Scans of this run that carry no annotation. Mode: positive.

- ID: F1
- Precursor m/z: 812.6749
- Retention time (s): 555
M/Z;I
115.1111;15
117.0880;12
173.1541;16
174.1600;10
231.1986;10
233.1748;11
255.2290;8
283.2627;48
284.2631;13
329.2319;8
337.1039;13
338.1067;10
365.1367;16
499.3354;14
808.6937;19
809.6171;92
809.6857;24
810.1147;100
810.2061;11
810.6169;58
810.6702;12
811.1180;37
$$$$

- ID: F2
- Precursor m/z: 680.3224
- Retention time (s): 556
M/Z;I
115.8723;2
277.1771;3
283.2572;4
284.2695;3
301.2208;2
313.3062;2
327.7652;2
337.1043;62
338.1084;10
339.1130;2
365.1357;100
366.1396;27
367.1344;4
383.1356;4
439.2050;5
440.2215;3
514.7302;2
663.4501;10
664.4568;4
665.4655;2
678.4943;3
678.5760;2
$$$$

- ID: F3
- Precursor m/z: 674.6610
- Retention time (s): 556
M/Z;I
107.0862;7
109.1017;5
117.0912;7
120.9741;6
183.2104;6
203.1001;6
205.1226;5
220.1241;5
247.2088;6
269.2458;8
279.2349;5
283.2649;9
310.2798;5
337.1078;37
351.2007;6
363.1613;7
365.1352;100
366.1328;7
464.4003;6
477.3872;6
631.5980;5
638.4775;6
$$$$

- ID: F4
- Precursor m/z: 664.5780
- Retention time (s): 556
M/Z;I
173.1511;71
217.1401;38
269.2450;46
337.2388;42
338.1048;51
365.1339;56
445.3303;46
655.9974;78
656.4951;62
657.0063;68
657.4901;41
658.4788;59
659.4589;58
660.9745;47
661.5040;76
662.1783;38
662.4615;49
662.5404;100
662.5746;56
662.6085;54
662.8304;41
663.0055;37
$$$$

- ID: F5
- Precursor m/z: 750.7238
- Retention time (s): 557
M/Z;I
105.0671;10
133.1061;14
200.1526;10
208.9218;10
227.2020;33
255.2368;29
256.2364;11
269.2445;15
269.2992;12
283.2639;100
284.2652;37
291.2242;10
295.7169;11
323.2382;12
415.8156;10
498.3879;11
509.3628;12
533.3229;10
593.4265;10
727.4733;11
748.6180;24
748.6606;10
$$$$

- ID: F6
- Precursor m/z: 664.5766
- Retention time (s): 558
M/Z;I
115.1109;61
117.0899;72
173.1524;70
183.0975;38
231.1932;38
233.1725;63
269.2491;51
289.2339;46
297.2782;44
309.2791;44
353.0806;43
365.9329;38
577.3832;41
655.9904;100
656.4990;92
658.4752;53
658.9759;47
661.4897;40
661.5448;59
662.1671;53
662.4738;67
662.5895;67
$$$$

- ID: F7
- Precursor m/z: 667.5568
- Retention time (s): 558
M/Z;I
115.1129;13
117.0926;5
173.1543;23
231.1982;5
233.1751;8
251.1876;7
283.2607;5
330.2395;6
353.0847;5
365.1297;5
389.2550;5
480.3906;7
543.3870;5
655.9911;19
656.4947;11
658.4639;10
664.5064;100
665.0094;69
665.5121;29
665.9101;5
666.0176;9
$$$$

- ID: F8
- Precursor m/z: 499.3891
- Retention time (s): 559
M/Z;I
157.1337;56
175.0123;53
177.1150;83
202.1067;75
205.1056;53
209.1192;50
218.8163;67
243.9403;100
253.2254;78
255.2283;69
257.2597;67
261.1169;56
262.1075;61
275.2605;56
279.8217;61
300.0476;56
339.2940;53
365.1217;58
377.3009;53
480.3939;75
$$$$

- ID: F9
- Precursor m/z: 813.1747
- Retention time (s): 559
M/Z;I
115.1110;9
117.0906;7
173.1541;14
174.1518;5
175.1361;5
231.1964;7
283.2661;5
284.2648;10
289.2385;5
328.2838;4
337.1057;35
338.1052;11
365.1335;7
427.2919;5
445.3113;4
499.3389;48
500.3385;10
809.6127;54
810.1176;100
810.6155;69
811.1208;12
811.6098;6
$$$$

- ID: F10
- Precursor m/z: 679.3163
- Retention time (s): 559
M/Z;I
214.1560;3
233.1740;3
256.2338;5
260.2758;3
272.1651;3
283.2575;8
301.2129;3
337.1042;62
338.1071;11
356.7747;3
361.2353;3
365.1362;100
366.1378;21
367.1437;5
383.1598;4
439.2079;5
495.2617;4
663.4437;4
664.4476;4
675.5998;3
676.6058;4
677.6216;6
$$$$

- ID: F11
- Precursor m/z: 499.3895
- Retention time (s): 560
M/Z;I
115.0754;70
130.9722;81
225.9859;89
239.1259;81
261.1038;56
285.8775;70
298.2944;81
312.3040;70
313.2992;81
323.2845;81
377.3047;85
413.8715;78
431.3528;100
435.3761;85
451.3647;52
457.3817;74
481.4054;70
496.3657;70
496.4055;74
497.3750;81
$$$$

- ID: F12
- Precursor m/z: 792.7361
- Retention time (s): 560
M/Z;I
99.0794;45
109.1121;33
111.1166;31
135.1191;33
233.1700;46
234.1769;32
269.2509;100
270.2453;50
272.7000;33
281.2462;65
283.2619;37
284.2695;51
309.2806;55
310.2728;36
327.7508;32
331.2445;33
365.1345;51
369.2516;37
659.3497;35
708.4748;35
790.6710;69
791.0959;36
$$$$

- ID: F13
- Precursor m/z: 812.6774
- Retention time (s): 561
M/Z;I
115.1124;13
117.0914;6
173.1535;14
175.1317;7
231.1954;15
232.1954;5
233.1727;5
283.2644;19
284.2650;7
337.1070;6
365.1366;5
387.2625;4
437.2993;4
487.3259;4
499.3382;12
500.3336;5
808.6842;9
809.6132;100
809.6864;15
810.1142;94
810.6183;55
811.1180;20
$$$$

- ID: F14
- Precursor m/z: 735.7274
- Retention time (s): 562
M/Z;I
109.0955;7
187.1511;6
193.1267;6
205.1142;5
217.1976;5
255.2332;100
256.2342;13
267.1403;5
269.2552;6
283.2614;33
284.2646;7
297.2770;5
309.2784;6
311.2924;11
442.2905;5
482.3746;6
500.3297;6
686.4164;6
719.5794;6
732.5291;6
733.5392;6
734.0577;11
$$$$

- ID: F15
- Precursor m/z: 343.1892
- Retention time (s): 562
M/Z;I
105.0325;70
105.8471;6
106.0353;5
109.1039;5
163.0757;100
164.0789;20
165.0768;7
260.9372;5
273.1797;6
293.2160;7
311.2334;5
340.4048;5
$$$$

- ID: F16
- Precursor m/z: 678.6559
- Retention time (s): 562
M/Z;I
115.1104;3
149.9597;3
173.1524;3
227.1962;4
255.2315;30
256.2371;7
283.2654;7
289.2122;2
310.2170;3
337.1042;61
338.1098;8
338.1487;2
341.2895;2
365.1355;100
366.1389;29
367.1372;6
379.2399;3
383.1523;3
495.2735;3
663.4473;4
675.5102;3
676.6282;4
$$$$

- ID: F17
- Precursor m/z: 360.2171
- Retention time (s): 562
M/Z;I
77.9929;2
105.0333;31
106.0372;4
113.8565;2
117.1214;2
132.0051;1
145.0912;2
151.1111;1
163.0755;100
164.0782;12
165.0764;2
192.9416;1
195.1741;1
217.0816;1
297.9986;1
325.2074;2
343.1469;2
$$$$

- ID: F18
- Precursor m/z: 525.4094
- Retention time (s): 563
M/Z;I
107.0841;18
117.0740;25
180.0697;28
197.2237;22
223.1357;31
246.1563;20
253.2154;19
265.1096;22
266.2829;19
274.1861;21
276.1584;21
285.2811;19
325.2994;21
329.2211;30
337.0974;34
419.4439;25
455.2209;19
479.3960;28
481.4272;20
522.5615;82
523.4733;53
523.5652;100
$$$$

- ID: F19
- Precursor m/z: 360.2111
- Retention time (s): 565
M/Z;I
91.0550;2
105.0325;26
106.0372;4
137.1274;1
140.8686;2
140.9984;1
149.0623;1
149.1327;1
156.8520;1
162.9996;1
163.0752;100
164.0769;13
165.0789;2
207.1378;1
247.1398;2
254.1340;1
324.2502;1
$$$$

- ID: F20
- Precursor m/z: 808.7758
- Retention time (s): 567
M/Z;I
99.0808;7
115.1114;27
117.0903;19
118.0927;7
173.1534;42
175.1360;12
231.1951;16
232.1975;6
233.1735;9
283.2638;100
284.2666;11
285.2710;10
289.2354;6
327.7664;7
347.2754;5
387.2800;6
405.3159;6
487.3269;6
801.1055;9
801.5917;7
804.6200;6
805.6307;6
$$$$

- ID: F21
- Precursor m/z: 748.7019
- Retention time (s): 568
M/Z;I
119.0833;45
133.0867;78
177.1092;45
199.1483;47
199.1692;69
209.1431;49
238.1737;45
267.0622;55
269.2469;49
281.2468;100
282.2583;51
309.2747;96
327.1880;45
330.2429;53
349.2435;47
351.7673;71
487.1461;47
661.5470;49
713.4955;53
746.5120;47
746.6078;57
746.6542;78
$$$$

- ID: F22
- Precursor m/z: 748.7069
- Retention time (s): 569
M/Z;I
97.1043;44
105.0732;38
107.9315;39
121.1012;36
125.0960;36
129.9888;36
141.1168;36
213.1889;39
219.2128;39
247.2495;44
262.2073;36
281.2492;76
281.2871;39
282.2520;65
309.2779;64
322.2131;39
329.0625;38
355.2517;42
365.1458;36
745.5694;45
746.5583;48
746.6458;100
$$$$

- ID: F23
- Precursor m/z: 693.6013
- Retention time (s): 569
M/Z;I
117.0912;89
147.1244;48
173.1526;89
174.1600;44
186.9976;49
231.1962;69
255.2302;89
269.2432;44
269.7170;74
270.2561;51
292.2192;43
309.2765;54
353.2944;43
356.7711;44
371.2771;57
380.1528;44
381.1105;46
621.0243;44
688.8460;43
691.0204;74
691.5290;100
691.6304;61
$$$$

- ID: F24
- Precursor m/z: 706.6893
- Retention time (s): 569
M/Z;I
106.0394;3
126.0899;3
161.1318;3
173.1537;3
231.1956;4
247.1713;3
255.2323;7
281.2480;4
283.2616;19
284.2656;7
284.3132;4
311.2835;5
330.2249;3
365.1355;100
366.1399;28
664.6141;3
687.5889;3
689.5975;3
703.5282;3
704.5671;6
704.6232;4
704.8175;3
$$$$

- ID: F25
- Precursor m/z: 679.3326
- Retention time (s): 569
M/Z;I
115.1118;2
117.0891;2
212.1820;3
214.1593;2
231.1926;2
233.0405;2
244.1857;3
251.0565;2
283.2597;4
284.2610;3
336.7607;2
337.1058;54
338.1060;10
365.1354;100
366.1385;38
367.1456;4
384.1346;2
497.7090;2
676.5695;3
676.6050;3
677.5075;3
677.5721;4
$$$$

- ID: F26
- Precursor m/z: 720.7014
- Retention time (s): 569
M/Z;I
115.1095;9
123.1158;10
128.0870;9
137.1345;10
173.1524;11
185.1332;10
193.1626;10
195.1490;12
214.1561;9
215.1407;11
226.9525;9
235.1578;9
269.7105;11
272.7033;9
283.2630;100
301.7204;9
302.2007;13
337.1054;12
359.2541;10
717.5300;20
718.0387;11
718.5487;13
$$$$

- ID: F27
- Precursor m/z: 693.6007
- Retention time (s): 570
M/Z;I
115.1101;27
135.1164;34
173.1532;31
174.1547;31
233.1711;31
255.1648;26
255.2347;100
256.2293;36
281.2469;47
283.2594;24
307.7402;23
309.2797;25
337.1042;36
353.0777;43
381.1078;55
382.1081;24
685.0152;39
685.5319;69
686.5088;28
690.5709;33
691.5226;66
691.6271;39
$$$$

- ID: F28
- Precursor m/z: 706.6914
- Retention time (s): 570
M/Z;I
137.1370;2
151.1161;3
173.1682;4
175.1493;2
177.0570;3
211.1061;2
227.2019;3
228.2044;3
243.9374;3
255.2307;10
256.2324;4
280.6907;3
283.2632;30
284.2696;7
309.2786;3
337.1098;5
365.1362;100
366.1402;29
367.1397;3
689.6169;3
703.5396;3
704.6155;5
$$$$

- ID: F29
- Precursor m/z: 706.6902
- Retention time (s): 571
M/Z;I
227.2000;7
243.0995;3
255.2315;11
256.2412;3
259.1672;3
269.2482;4
270.2528;4
281.2038;4
281.2498;3
283.2629;37
284.2646;7
285.2747;3
298.7335;3
301.2876;3
343.8987;3
361.2414;3
365.1356;100
366.1389;30
367.1516;10
415.3656;3
703.5389;3
704.6060;5
$$$$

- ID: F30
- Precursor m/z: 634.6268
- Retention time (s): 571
M/Z;I
157.1263;7
199.1630;18
227.2024;20
228.2003;7
231.1382;7
241.2121;8
254.2231;8
255.2312;100
256.2337;21
257.2462;13
283.2643;27
296.2643;7
309.2849;15
310.2916;7
355.1168;7
374.2445;7
421.3357;7
614.5552;8
617.5341;7
618.5264;9
632.5013;14
632.5674;27
$$$$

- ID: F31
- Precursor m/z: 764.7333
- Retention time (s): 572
M/Z;I
105.0691;7
120.0683;8
123.0783;7
174.1034;7
175.1123;7
186.1042;8
189.1217;7
195.1448;8
203.0321;9
251.1919;7
281.2471;8
283.2621;100
284.2672;34
284.8767;9
285.2661;16
311.2888;8
313.1585;8
357.0415;7
563.4125;7
749.5020;8
760.5709;11
762.6708;17
$$$$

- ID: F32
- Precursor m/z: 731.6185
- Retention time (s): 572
M/Z;I
133.0861;22
211.2389;8
240.1571;10
255.2344;11
295.2623;8
297.1650;8
309.2091;9
309.2783;100
310.2825;16
311.2824;10
335.2918;8
473.2951;8
476.3626;8
481.3358;8
547.4803;8
723.5316;8
727.6039;12
728.6212;8
729.2227;8
729.4786;19
729.5400;18
730.0204;9
$$$$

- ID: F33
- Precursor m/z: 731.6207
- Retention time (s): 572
M/Z;I
133.0901;9
135.1186;7
188.1059;9
255.2298;13
265.9684;8
281.2471;9
283.2590;19
289.2426;8
295.2646;11
297.2747;8
309.2784;100
310.2812;35
349.1786;11
352.2151;8
377.1465;9
562.4596;9
587.4708;11
589.4788;11
598.1147;8
728.6060;9
729.0079;9
729.5321;11
$$$$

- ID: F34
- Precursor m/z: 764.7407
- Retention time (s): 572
M/Z;I
116.0779;7
133.0878;6
135.1140;8
157.1063;5
163.1445;5
176.0872;5
255.8203;5
269.7170;6
282.9603;6
283.2626;100
284.2648;25
357.7820;8
375.2876;5
387.2490;5
483.2614;6
563.4219;6
565.4130;8
755.5673;6
761.5848;8
762.0529;6
762.2223;6
762.6585;26
$$$$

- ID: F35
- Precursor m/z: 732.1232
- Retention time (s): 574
M/Z;I
133.0878;8
146.1036;10
153.1220;8
185.1155;10
191.1506;8
211.1711;8
247.2460;10
255.2344;20
297.2817;11
309.2782;100
310.2818;40
340.9333;10
463.3095;8
479.3358;13
591.5103;9
643.4263;9
728.0261;10
728.5302;8
729.0389;10
730.0779;9
730.4047;11
730.5422;9
$$$$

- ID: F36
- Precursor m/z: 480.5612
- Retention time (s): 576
M/Z;I
103.0551;30
141.1116;100
203.1796;30
226.9527;21
228.2366;29
249.1229;35
256.2628;68
257.2663;29
258.2687;29
261.1076;29
265.2460;30
267.1400;33
297.0659;29
337.1096;23
343.3792;48
371.1740;30
461.3892;29
465.3783;48
$$$$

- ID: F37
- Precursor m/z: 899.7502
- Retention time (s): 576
M/Z;I
115.1114;15
117.0904;17
117.1129;8
121.0990;8
163.1498;8
173.1531;31
176.1393;8
181.1281;8
215.1729;9
227.1983;7
457.3791;7
554.3458;7
675.4640;8
815.0603;7
895.9450;8
896.4926;8
896.6771;57
896.9809;8
897.1788;100
897.6707;47
897.9816;8
898.1704;19
$$$$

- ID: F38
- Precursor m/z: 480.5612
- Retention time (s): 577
M/Z;I
141.0341;29
141.1131;100
169.8870;19
202.0955;27
221.1432;29
228.2334;20
239.1459;21
256.2629;51
259.9200;22
268.1813;24
277.7469;28
297.0863;30
311.1527;23
323.2884;28
334.9934;20
337.1093;20
436.3727;21
445.8059;19
463.4034;30
465.4059;16
471.8300;21
477.2181;22
$$$$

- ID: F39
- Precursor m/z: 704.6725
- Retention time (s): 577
M/Z;I
109.1024;7
113.1300;4
115.1091;4
163.0772;5
193.0328;4
213.1812;5
225.1865;5
232.1975;4
253.2146;5
281.2471;13
284.2638;5
309.2749;10
311.2908;5
347.2809;4
365.1367;100
365.9747;4
366.1382;13
457.3661;4
695.4949;4
701.5412;5
702.5805;4
702.6176;7
$$$$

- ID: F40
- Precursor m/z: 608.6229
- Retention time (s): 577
M/Z;I
94.0660;9
105.0691;9
117.0944;9
175.1318;11
185.1290;10
243.1665;13
250.2497;14
262.2530;62
263.2606;15
272.1947;17
280.2686;12
283.2657;18
307.2475;11
361.9387;10
378.2440;10
387.2708;10
388.2906;10
519.0204;10
572.5416;13
590.5502;100
591.5492;36
592.5651;10
$$$$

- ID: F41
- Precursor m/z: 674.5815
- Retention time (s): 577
M/Z;I
123.1167;5
163.0253;5
217.0845;5
233.1758;6
269.2452;10
281.2451;30
282.2512;5
283.2620;38
284.2670;15
309.2801;27
330.2286;6
335.0553;7
337.1050;47
360.1856;5
365.1362;100
481.8813;5
568.9576;5
587.4618;5
628.7634;5
671.5129;8
672.4851;9
672.6222;7
$$$$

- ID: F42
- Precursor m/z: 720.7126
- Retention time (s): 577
M/Z;I
113.1342;9
147.1172;15
192.1636;9
213.1767;10
277.1144;9
283.2629;100
284.2674;17
303.2733;9
303.8899;11
307.2647;13
308.2659;11
309.2851;10
321.2502;9
327.2868;10
381.1088;12
387.9655;12
481.4057;9
482.3791;9
517.0880;10
705.5921;9
717.5291;10
718.6216;18
$$$$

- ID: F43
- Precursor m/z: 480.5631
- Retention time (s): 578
M/Z;I
102.0912;26
112.0866;37
116.1048;29
133.1037;20
140.0956;28
141.1147;100
158.9633;24
226.1202;22
228.2420;24
239.1489;24
243.9369;19
256.2610;90
257.2690;40
284.8125;21
312.9893;21
337.1079;20
365.7041;29
435.3734;16
442.2940;23
449.8656;21
465.3841;34
467.3697;21
$$$$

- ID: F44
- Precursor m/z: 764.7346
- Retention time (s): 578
M/Z;I
133.0969;4
135.1166;4
191.1778;4
206.1603;4
241.2080;5
246.1499;4
253.2568;4
269.2891;4
269.7195;5
272.1812;4
283.2619;100
284.2659;21
289.2341;4
309.2833;5
365.1226;4
457.3611;4
580.7267;4
613.9630;5
679.4630;4
761.5643;5
762.3201;4
762.6573;10
$$$$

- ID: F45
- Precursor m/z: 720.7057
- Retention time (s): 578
M/Z;I
97.0708;10
173.0763;10
212.1817;15
243.1736;10
269.7101;10
271.8336;14
283.2643;100
284.2679;14
284.8662;10
285.2657;10
307.2572;15
308.2375;11
309.2815;10
325.2822;10
381.1094;14
409.3451;10
418.3123;10
423.3251;10
489.4127;10
588.4602;11
703.5923;10
718.6224;17
$$$$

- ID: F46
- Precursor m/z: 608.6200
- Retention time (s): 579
M/Z;I
115.1118;8
173.1555;16
175.1322;9
185.1330;12
214.1505;13
250.2514;15
262.2533;60
283.2618;14
284.2155;9
301.7204;11
307.2642;10
309.2802;10
347.2876;10
365.1355;15
545.3600;10
560.5348;14
572.5342;30
573.5501;12
574.5455;10
590.5490;100
591.5541;52
592.5614;14
$$$$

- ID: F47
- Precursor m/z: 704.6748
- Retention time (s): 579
M/Z;I
95.0829;6
111.1170;3
124.9980;3
185.1340;3
186.1201;3
214.1513;4
231.1106;4
278.7281;3
281.2502;10
283.1204;3
290.8438;3
299.9783;4
309.2799;3
337.1046;4
347.2802;3
365.1357;100
366.1385;23
463.8471;4
640.9811;4
668.4835;3
700.6681;3
701.5246;5
$$$$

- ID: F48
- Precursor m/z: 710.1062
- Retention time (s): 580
M/Z;I
111.1171;3
141.1142;5
183.0569;3
243.1072;3
275.2406;3
288.8266;3
291.2715;4
309.2783;43
310.2786;13
311.2847;5
365.1358;100
366.1390;36
367.1458;7
495.2601;4
551.3229;3
575.4534;3
706.5231;4
706.5759;3
707.5239;6
707.5774;4
708.4840;3
708.5222;4
$$$$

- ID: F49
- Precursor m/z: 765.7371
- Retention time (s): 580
M/Z;I
111.1192;3
127.1494;3
177.1106;3
228.1010;3
247.1805;3
255.2289;3
275.2142;3
281.2441;4
282.2583;5
283.2633;100
284.2679;14
475.3040;3
503.3536;3
565.4576;3
723.4241;3
762.6270;6
762.6658;6
762.8972;3
763.4350;3
763.5144;4
763.6441;5
764.1058;4
$$$$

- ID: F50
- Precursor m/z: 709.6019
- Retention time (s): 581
M/Z;I
107.0800;1
309.2789;28
310.2813;6
311.2823;2
347.2918;2
351.2567;1
353.3080;2
365.1354;100
365.2164;2
365.2674;1
366.1380;31
367.1374;6
412.2673;1
435.8327;1
551.3439;3
568.1988;2
672.6500;1
705.6497;2
706.5217;2
706.6157;3
707.2775;4
707.5845;2
$$$$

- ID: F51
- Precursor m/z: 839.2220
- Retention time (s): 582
M/Z;I
103.0167;28
117.0910;45
167.0687;26
173.1532;52
175.1334;45
214.1532;26
231.1964;70
243.9359;25
244.1733;28
270.2921;25
309.1392;26
309.2737;79
310.2820;45
311.2787;34
534.3842;27
769.6069;28
830.1317;34
834.0605;26
835.5985;32
835.7117;100
836.1393;35
836.7064;58
$$$$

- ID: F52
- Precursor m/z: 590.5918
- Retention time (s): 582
M/Z;I
117.0914;7
193.2208;5
199.1711;7
227.1714;5
227.1985;17
241.2178;6
251.1186;5
255.2312;100
256.2377;13
257.2366;6
282.2503;7
283.2645;34
284.2642;5
315.3019;5
335.8763;7
338.1001;5
370.7873;5
405.3235;9
573.5070;12
574.5051;5
587.4583;5
588.4529;7
$$$$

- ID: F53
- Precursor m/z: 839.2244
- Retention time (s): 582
M/Z;I
117.0909;35
141.0932;27
173.1525;58
175.1345;33
227.2039;60
231.1996;38
233.1757;47
269.2476;39
307.2651;24
309.2799;100
310.2830;39
366.1348;38
407.3131;24
430.2913;26
523.3696;23
561.3951;31
805.6310;23
834.6993;26
835.7098;91
836.2738;24
836.7119;60
837.6696;45
$$$$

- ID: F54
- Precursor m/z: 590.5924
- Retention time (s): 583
M/Z;I
95.0852;6
117.0915;10
198.2307;6
199.1686;24
227.1995;17
254.2205;6
255.2325;100
256.2328;15
257.2436;6
265.9559;6
283.2642;22
284.2699;8
295.2220;8
337.1064;12
365.1325;8
365.1618;6
387.3241;6
404.3014;6
572.5405;6
573.5129;11
574.5006;8
587.3954;8
$$$$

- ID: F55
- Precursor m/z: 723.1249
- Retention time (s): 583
M/Z;I
115.1091;15
117.0919;14
145.1202;6
173.1537;16
175.1347;6
231.2012;9
233.1815;6
270.7079;6
283.1716;9
283.2627;100
284.2657;19
287.3223;6
427.3082;6
443.3415;7
685.4127;7
714.5342;9
719.6326;6
719.8741;7
719.9861;9
720.6320;57
721.3212;6
721.5430;19
$$$$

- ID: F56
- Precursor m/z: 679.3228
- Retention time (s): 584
M/Z;I
173.1545;2
281.2484;2
283.2628;11
284.2638;4
296.8846;2
303.1976;2
327.0751;2
327.2226;2
337.1056;48
337.6998;2
338.1079;7
339.0933;2
365.1370;100
365.2041;3
366.1422;23
367.1407;4
663.4551;3
676.5262;2
676.6058;5
676.9783;2
677.5397;2
677.6114;4
$$$$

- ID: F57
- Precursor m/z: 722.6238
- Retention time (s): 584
M/Z;I
115.1096;13
117.0898;11
173.1532;7
281.2365;6
282.2436;6
283.2636;100
284.2680;38
285.2643;7
289.2427;7
337.1076;13
365.1339;6
381.1097;12
405.3184;6
714.0327;10
718.6005;6
719.6131;9
719.9860;6
720.2133;8
720.4039;6
720.5219;9
720.6320;73
720.8643;7
$$$$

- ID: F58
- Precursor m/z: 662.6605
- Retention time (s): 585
M/Z;I
127.1526;14
163.1522;17
177.1125;18
227.2038;42
233.1743;21
253.1053;14
255.2318;69
256.2332;18
269.2463;16
281.2469;54
283.2633;100
284.2606;45
299.7448;15
301.2150;15
321.1398;15
321.2423;14
327.7690;15
330.2359;30
472.8715;14
504.3718;15
657.1669;15
660.5822;52
$$$$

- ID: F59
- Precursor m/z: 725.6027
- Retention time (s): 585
M/Z;I
115.1127;7
117.0917;8
173.1528;14
231.1997;9
283.2635;6
289.2411;8
301.7171;6
381.1153;14
641.4625;6
714.0563;6
714.5397;7
715.0365;5
716.5247;6
721.5469;5
721.6326;12
722.1899;5
722.5522;100
722.7458;6
723.0545;75
723.5576;40
723.6523;6
724.0550;24
$$$$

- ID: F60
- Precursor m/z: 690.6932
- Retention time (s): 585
M/Z;I
123.1147;8
177.1046;8
227.2051;8
255.2318;100
265.2135;7
266.1890;8
269.2484;16
269.7139;8
283.2613;49
297.2817;10
309.2795;42
310.2807;8
353.0890;10
365.1324;11
398.2387;10
495.2503;8
533.4104;9
660.6477;8
674.6031;8
678.6093;8
687.5192;39
688.0177;23
$$$$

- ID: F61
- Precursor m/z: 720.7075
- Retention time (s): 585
M/Z;I
115.1134;20
117.0881;24
173.1533;47
214.1532;25
231.1948;15
232.2006;18
233.1742;21
269.7188;25
283.2626;100
284.2667;35
289.2379;28
291.2226;23
298.7402;24
299.2424;16
308.2432;12
321.2574;11
327.7592;12
347.2736;12
405.3161;14
714.0377;32
714.5419;15
718.6118;11
$$$$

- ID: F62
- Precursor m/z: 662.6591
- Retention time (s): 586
M/Z;I
121.1003;8
137.1309;8
173.1544;7
175.1308;9
226.8627;6
227.1996;18
228.2054;8
233.1699;7
255.2325;29
256.2341;7
269.2479;18
270.2496;9
281.2470;34
282.2529;11
283.2625;100
284.2665;31
301.2664;8
336.7790;6
513.4006;7
646.5803;9
651.7851;6
660.5767;63
$$$$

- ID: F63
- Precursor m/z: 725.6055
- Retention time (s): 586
M/Z;I
115.1110;14
117.0906;9
173.1540;16
174.1602;7
197.1122;7
231.1910;7
232.1884;4
233.1717;7
255.1507;5
261.7118;4
283.2621;12
284.2648;8
327.7589;4
429.2925;7
714.0328;7
714.5446;8
716.5247;7
722.5530;89
723.0518;100
723.5566;53
723.6398;5
724.0490;18
$$$$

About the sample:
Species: Homo sapiens
Instrument: maXis
Material: skin swab
Data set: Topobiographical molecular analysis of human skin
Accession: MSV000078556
